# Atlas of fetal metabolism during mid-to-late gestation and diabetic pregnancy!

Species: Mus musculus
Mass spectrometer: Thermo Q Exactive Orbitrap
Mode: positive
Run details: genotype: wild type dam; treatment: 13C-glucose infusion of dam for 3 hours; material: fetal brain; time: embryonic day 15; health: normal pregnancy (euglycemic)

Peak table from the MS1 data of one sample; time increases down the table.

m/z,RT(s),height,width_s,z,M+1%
304.986,1339,3.8e3,41,-,-
139.029,1342,1.4e4,201,-,-
124.041,1342,9.0e3,73,-,-
143.048,1342,7.3e3,177,-,-
437.896,1342,6.7e3,146,-,-
281.969,1342,5.0e3,118,-,-
118.120,1342,4.8e3,27,-,-
215.973,1346,1.6e4,153,-,-
282.972,1346,1.5e4,160,-,-
102.013,1346,7.5e3,194,-,-
116.002,1346,6.9e3,163,-,-
95.040,1349,1.3e4,188,-,-
97.991,1353,3.8e4,191,-,-
140.997,1353,1.7e4,226,-,-
163.032,1353,1.5e4,163,-,-
197.008,1353,1.2e4,139,-,-
125.037,1353,1.1e4,184,-,-
179.010,1353,5.5e3,132,-,-
125.019,1353,4.9e3,93,-,-
141.065,1353,4.8e3,44,-,-
145.085,1353,4.6e3,79,-,-
342.168,1353,4.2e3,38,-,-
139.017,1356,1.5e5,194,-,-
164.066,1356,1.2e5,211,-,-
166.045,1356,7.8e4,219,1,12
182.023,1356,6.5e4,215,-,-
135.066,1356,5.2e4,221,-,-
141.050,1356,4.7e4,187,1,13
304.935,1356,9.7e3,117,-,-
223.985,1356,5.9e3,125,-,-
259.962,1356,5.5e3,139,-,-
104.059,1356,4.1e3,20,-,-
152.070,1356,3.9e3,17,-,-
187.071,1356,3.7e3,27,-,-
202.921,1359,5.0e4,156,-,-
137.983,1359,4.8e4,160,-,-
186.943,1359,4.5e4,160,-,-
122.006,1359,4.2e4,160,-,-
212.125,1359,4.2e4,34,-,-
120.972,1359,4.0e4,160,-,-
162.928,1359,3.9e4,160,-,-
203.955,1359,3.1e4,163,-,-
136.949,1359,2.2e4,163,-,-
291.067,1359,2.1e4,156,-,-
290.033,1359,2.0e4,155,-,-
275.090,1359,2.0e4,138,-,-
166.064,1359,1.9e4,194,-,-
96.957,1359,1.5e4,157,-,-
200.931,1359,8.7e3,111,-,-
240.997,1359,6.7e3,114,-,-
260.911,1359,6.5e3,121,-,-
217.081,1359,6.1e3,191,-,-
128.953,1363,9.8e4,180,-,-
212.061,1363,6.5e4,117,1,8
212.177,1363,5.5e4,54,-,-
274.056,1363,2.6e4,149,-,-
212.137,1363,2.0e4,47,-,-
202.068,1363,1.2e4,153,-,-
356.004,1363,1.2e4,132,-,-
256.058,1366,4.3e4,176,-,-
212.080,1366,2.8e4,162,-,-
212.053,1366,2.3e4,33,-,-
212.033,1366,1.8e4,183,-,-
126.052,1366,1.5e4,44,-,-
166.974,1366,1.3e4,183,-,-
340.039,1366,7.6e3,156,-,-
304.247,1370,4.2e4,27,-,-
351.935,1370,4.0e4,169,-,-
346.980,1370,3.2e4,169,-,-
394.351,1370,2.2e4,23,-,-
196.080,1370,2.1e4,235,-,-
378.899,1370,2.0e4,165,-,-
384.219,1370,1.9e4,30,-,-
438.376,1370,1.9e4,27,-,-
284.195,1370,1.8e4,30,-,-
316.283,1370,1.8e4,23,-,-
299.257,1370,1.7e4,23,-,-
350.325,1370,1.7e4,23,-,-
217.179,1370,1.6e4,47,-,-
452.879,1370,1.6e4,23,-,-
373.943,1370,1.5e4,165,-,-
335.156,1370,1.5e4,30,-,-
482.402,1370,1.5e4,27,-,-
173.128,1370,1.3e4,238,-,-
246.195,1370,1.3e4,16,-,-
287.220,1370,1.2e4,27,-,-
452.392,1370,1.1e4,16,-,-
421.171,1370,1.1e4,37,-,-
346.030,1370,1.0e4,13,-,-
296.050,1370,9.5e3,170,-,-
311.943,1370,9.4e3,141,-,-
526.428,1370,8.0e3,20,-,-
149.023,1373,1.8e5,23,1,11
290.267,1373,1.5e5,23,1,18
432.236,1373,1.1e5,23,1,27
447.912,1373,1.1e5,20,-,-
449.909,1373,9.3e4,20,-,-
278.210,1373,8.7e4,23,1,17
430.886,1373,8.2e4,20,-,-
445.915,1373,6.3e4,16,-,-
415.209,1373,6.3e4,23,1,30
329.003,1373,5.3e4,27,-,-
327.006,1373,5.2e4,27,-,-
213.093,1373,4.6e4,27,-,-
272.257,1373,4.5e4,20,-,-
428.889,1373,4.4e4,16,-,-
332.278,1373,4.2e4,23,-,-
295.236,1373,4.0e4,20,-,-
258.241,1373,3.8e4,20,-,-
451.906,1373,3.7e4,16,-,-
315.251,1373,3.7e4,16,-,-
258.205,1373,3.3e4,23,-,-
288.252,1373,3.1e4,23,-,-
318.298,1373,2.9e4,20,-,-
353.264,1373,2.7e4,20,-,-
423.247,1373,2.6e4,23,-,-
375.935,1373,2.5e4,23,-,-
267.205,1373,2.5e4,16,-,-
330.216,1373,2.4e4,27,-,-
212.108,1373,2.3e4,123,-,-
222.148,1373,2.2e4,20,-,-
227.199,1373,2.0e4,23,-,-
331.000,1373,1.7e4,23,-,-
545.996,1373,1.7e4,27,-,-
328.200,1373,1.6e4,16,-,-
306.298,1373,1.6e4,16,-,-
242.210,1373,1.6e4,26,-,-
257.221,1373,1.5e4,20,-,-
318.937,1373,1.5e4,27,-,-
230.210,1373,1.5e4,16,-,-
91.054,1373,1.4e4,20,-,-
91.054,1373,1.3e4,20,-,-
313.982,1373,1.3e4,37,-,-
286.273,1373,1.3e4,20,-,-
348.309,1373,1.2e4,16,-,-
292.283,1373,1.1e4,13,-,-
453.901,1373,1.1e4,110,-,-
241.215,1373,1.0e4,16,-,-
212.068,1373,1.0e4,85,-,-
364.340,1373,1.0e4,13,-,-
541.040,1373,9.6e3,16,-,-
380.335,1373,9.4e3,13,-,-
209.189,1373,9.3e3,16,-,-
344.032,1373,9.1e3,16,-,-
214.142,1373,8.9e3,27,-,-
175.147,1373,8.6e3,13,-,-
400.242,1376,2.0e5,30,1,22
212.058,1376,7.7e4,23,-,-
432.883,1376,6.6e4,20,-,-
205.085,1376,6.5e4,23,-,-
330.168,1376,5.3e4,23,1,23
200.164,1376,4.8e4,27,-,-
405.197,1376,4.5e4,27,-,-
212.010,1376,4.4e4,50,-,-
406.220,1376,3.5e4,23,1,25
223.095,1376,3.5e4,27,-,-
300.288,1376,3.4e4,20,-,-
244.226,1376,3.2e4,23,-,-
186.184,1376,3.1e4,20,-,-
212.173,1376,3.0e4,44,-,-
231.115,1376,3.0e4,23,-,-
256.226,1376,2.8e4,23,-,-
434.879,1376,2.8e4,16,-,-
211.168,1376,2.7e4,27,-,-
680.476,1376,2.7e4,16,1,47
224.200,1376,2.6e4,23,-,-
297.158,1376,2.3e4,27,-,-
381.295,1376,2.2e4,20,-,-
86.060,1376,2.1e4,109,-,-
212.073,1376,2.0e4,30,-,-
249.184,1376,1.9e4,23,-,-
353.205,1376,1.8e4,30,-,-
336.324,1376,1.8e4,20,-,-
216.195,1376,1.7e4,23,-,-
162.112,1376,1.7e4,30,-,-
251.174,1376,1.7e4,20,-,-
262.236,1376,1.6e4,23,-,-
161.095,1376,1.6e4,27,-,-
376.340,1376,1.6e4,16,-,-
255.231,1376,1.5e4,23,-,-
193.158,1376,1.4e4,23,-,-
370.980,1376,1.3e4,41,-,-
253.190,1376,1.3e4,16,-,-
223.168,1376,1.3e4,26,-,-
212.120,1376,1.2e4,34,-,-
232.190,1376,1.2e4,16,-,-
201.159,1376,1.2e4,27,-,-
270.278,1376,1.2e4,16,-,-
240.195,1376,1.2e4,16,-,-
283.262,1376,1.2e4,16,-,-
234.184,1376,1.1e4,20,-,-
225.184,1376,1.1e4,20,-,-
135.080,1376,1.1e4,27,-,-
264.194,1376,1.1e4,16,-,-
238.154,1376,1.1e4,30,-,-
424.361,1376,1.0e4,17,-,-
236.163,1376,1.0e4,13,-,-
204.159,1376,9.7e3,41,-,-
179.106,1376,9.5e3,20,-,-
221.016,1376,9.4e3,187,-,-
175.118,1376,8.6e3,88,-,-
149.059,1376,8.5e3,33,-,-
338.340,1379,1.6e5,20,1,27
249.195,1379,1.3e5,20,1,17
238.179,1379,1.1e5,23,1,14
256.262,1379,9.7e4,20,1,18
117.070,1379,9.4e4,27,-,-
250.179,1379,8.9e4,23,-,-
158.153,1379,7.6e4,23,-,-
236.072,1379,7.0e4,27,-,-
228.231,1379,6.6e4,23,-,-
200.200,1379,5.1e4,16,-,-
210.184,1379,4.6e4,20,-,-
172.169,1379,4.4e4,20,-,-
214.179,1379,3.8e4,27,-,-
181.133,1379,3.7e4,20,-,-
220.168,1379,3.2e4,20,-,-
214.216,1379,2.5e4,16,-,-
370.232,1379,2.3e4,30,-,-
227.211,1379,2.3e4,30,-,-
261.158,1379,2.2e4,27,-,-
198.184,1379,2.2e4,23,-,-
225.195,1379,2.1e4,23,-,-
242.246,1379,2.1e4,13,-,-
355.366,1379,2.0e4,20,-,-
400.886,1379,2.0e4,30,-,-
219.098,1379,1.9e4,16,-,-
241.085,1379,1.9e4,20,-,-
327.076,1379,1.8e4,16,-,-
194.153,1379,1.8e4,23,-,-
223.179,1379,1.8e4,17,-,-
177.127,1379,1.7e4,23,-,-
284.293,1379,1.7e4,23,-,-
166.086,1379,1.6e4,30,-,-
174.148,1379,1.5e4,27,-,-
226.179,1379,1.5e4,23,-,-
144.138,1379,1.5e4,26,-,-
222.184,1379,1.4e4,16,-,-
156.138,1379,1.4e4,34,-,-
182.117,1379,1.4e4,30,-,-
163.075,1379,1.4e4,27,-,-
243.137,1379,1.3e4,34,-,-
286.200,1379,1.3e4,33,-,-
388.210,1379,1.3e4,16,-,-
201.184,1379,1.3e4,23,-,-
445.162,1379,1.3e4,30,-,-
146.117,1379,1.2e4,34,-,-
209.059,1379,1.2e4,24,-,-
170.153,1379,1.1e4,20,-,-
310.309,1379,9.8e3,13,-,-
168.138,1379,9.3e3,171,-,-
299.304,1379,8.5e3,94,-,-
188.957,1383,4.7e4,20,-,-
190.956,1383,4.3e4,27,-,-
151.086,1383,3.8e4,26,-,-
180.101,1383,2.8e4,23,-,-
236.200,1383,2.4e4,17,-,-
250.986,1383,2.0e4,13,-,-
219.046,1383,1.9e4,20,-,-
165.102,1383,1.8e4,23,-,-
230.116,1383,1.6e4,23,-,-
433.354,1383,1.6e4,17,-,-
391.958,1383,1.5e4,167,-,-
226.121,1383,1.4e4,17,-,-
162.091,1383,1.4e4,24,-,-
154.122,1383,1.2e4,26,-,-
166.122,1383,9.3e3,30,-,-
164.106,1383,9.2e3,27,-,-
204.137,1383,6.9e3,17,-,-
220.132,1386,1.1e5,20,1,13
202.122,1386,9.7e4,20,-,-
169.133,1386,7.0e4,30,-,-
181.169,1386,2.0e4,14,-,-
195.185,1386,1.8e4,14,-,-
396.914,1386,1.5e4,73,-,-
614.568,1386,9.6e3,39,-,-
139.122,1386,9.5e3,17,-,-
125.107,1386,8.1e3,14,-,-
250.190,1386,7.8e3,21,-,-
150.091,1386,7.8e3,33,-,-
158.096,1389,4.2e4,17,-,-
226.158,1389,1.8e4,17,-,-
132.076,1389,1.8e4,93,-,-
308.089,1389,1.2e4,85,-,-
195.112,1389,1.0e4,24,-,-
246.241,1393,2.1e5,17,1,14
218.210,1393,6.8e4,21,-,-
122.060,1393,4.8e4,28,-,-
144.080,1393,2.3e4,17,-,-
219.148,1393,8.0e3,65,-,-
234.090,1393,6.3e3,29,-,-
142.026,1393,5.9e3,97,-,-
85.051,1393,4.9e3,72,-,-
184.169,1396,2.0e4,38,-,-
198.054,1396,1.0e4,18,-,-
198.127,1396,6.3e3,18,-,-
240.047,1396,4.2e3,14,-,-
138.066,1400,1.6e4,52,-,-
212.071,1400,6.3e3,39,-,-
642.599,1400,4.4e3,32,-,-
148.060,1404,1.9e4,225,-,-
147.055,1404,5.5e3,22,-,-
166.965,1404,3.9e3,54,-,-
230.210,1404,3.6e3,33,-,-
147.076,1407,1.2e4,138,-,-
136.112,1407,9.0e3,50,-,-
181.996,1407,8.9e3,119,-,-
214.983,1411,1.4e4,169,-,-
188.947,1411,4.4e3,76,-,-
178.985,1415,4.3e4,136,-,-
196.012,1415,1.3e4,118,-,-
270.314,1415,7.7e3,47,-,-
151.032,1415,7.0e3,18,-,-
295.971,1415,6.4e3,162,-,-
298.345,1415,6.3e3,51,-,-
371.027,1415,5.8e3,122,-,-
157.133,1415,4.4e3,105,-,-
149.059,1415,4.0e3,90,-,-
199.132,1415,3.9e3,94,-,-
366.072,1415,3.9e3,65,-,-
216.941,1415,3.6e3,51,-,-
180.981,1418,1.6e4,132,-,-
171.053,1418,5.4e3,50,-,-
218.109,1418,3.9e3,40,-,-
392.958,1418,3.4e3,25,-,-
139.086,1418,3.2e3,33,-,-
177.085,1422,4.1e3,76,-,-
242.283,1425,2.5e4,51,1,20
200.967,1425,1.7e4,185,-,-
186.952,1425,1.1e4,151,-,-
139.075,1425,4.2e3,79,-,-
331.172,1425,3.4e3,40,-,-
164.970,1429,8.0e3,125,-,-
196.994,1429,4.7e3,80,-,-
241.178,1429,3.2e3,43,-,-
214.252,1433,1.9e4,69,-,-
169.001,1433,1.1e4,119,-,-
212.074,1433,1.0e4,116,-,-
198.007,1433,5.4e3,119,-,-
216.978,1433,4.9e3,101,-,-
181.014,1433,4.2e3,76,-,-
168.101,1433,3.1e3,22,-,-
193.001,1436,8.8e4,129,1,7
207.017,1436,1.3e4,122,-,-
210.027,1436,1.3e4,126,-,-
202.963,1436,7.5e3,130,-,-
209.012,1436,4.7e3,94,-,-
139.987,1436,4.3e3,25,-,-
170.997,1436,4.3e3,76,-,-
199.096,1436,3.5e3,40,-,-
212.024,1440,5.9e3,119,-,-
164.106,1440,3.7e3,47,-,-
331.184,1443,3.7e3,33,-,-
126.022,1443,2.9e3,40,-,-
230.129,1447,5.5e3,40,-,-
244.262,1447,4.8e3,29,-,-
371.313,1451,3.1e3,25,-,-
212.010,1454,1.0e4,29,-,-
185.128,1454,3.9e3,40,-,-
152.070,1461,3.1e3,22,-,-
390.962,1465,3.7e3,83,-,-
191.127,1465,3.6e3,22,-,-
138.091,1469,4.0e3,140,-,-
241.215,1472,4.2e3,134,-,-
205.143,1472,3.5e3,39,-,-
209.059,1479,3.9e3,29,-,-
346.030,1479,3.8e3,18,-,-
199.096,1479,3.7e3,32,-,-
164.136,1483,4.5e3,155,-,-
171.103,1483,4.4e3,47,-,-
215.156,1483,4.3e3,137,-,-
161.117,1483,3.8e3,22,-,-
327.169,1483,3.5e3,43,-,-
208.107,1487,4.0e3,76,-,-
241.178,1487,3.8e3,50,-,-
343.204,1487,3.8e3,93,-,-
195.112,1487,3.4e3,36,-,-
136.112,1487,3.3e3,46,-,-
251.126,1490,4.5e3,137,-,-
91.054,1490,4.0e3,22,-,-
192.137,1490,3.7e3,36,-,-
258.278,1494,5.8e3,123,-,-
177.085,1494,4.0e3,36,-,-
226.121,1494,3.9e3,40,-,-
344.032,1494,3.4e3,32,-,-
243.194,1497,4.8e3,112,-,-
211.096,1497,4.0e3,68,-,-
421.319,1497,3.9e3,43,-,-
361.210,1497,3.8e3,79,-,-
294.132,1497,3.8e3,76,-,-
212.060,1501,9.5e3,65,-,-
242.138,1505,4.0e3,40,-,-
323.168,1505,3.8e3,22,-,-
171.120,1508,8.2e3,162,-,-
140.070,1508,4.8e3,104,-,-
408.366,1508,4.8e3,140,-,-
269.209,1508,4.4e3,130,-,-
218.109,1508,4.1e3,90,-,-
245.209,1508,4.0e3,129,-,-
193.142,1508,3.9e3,130,-,-
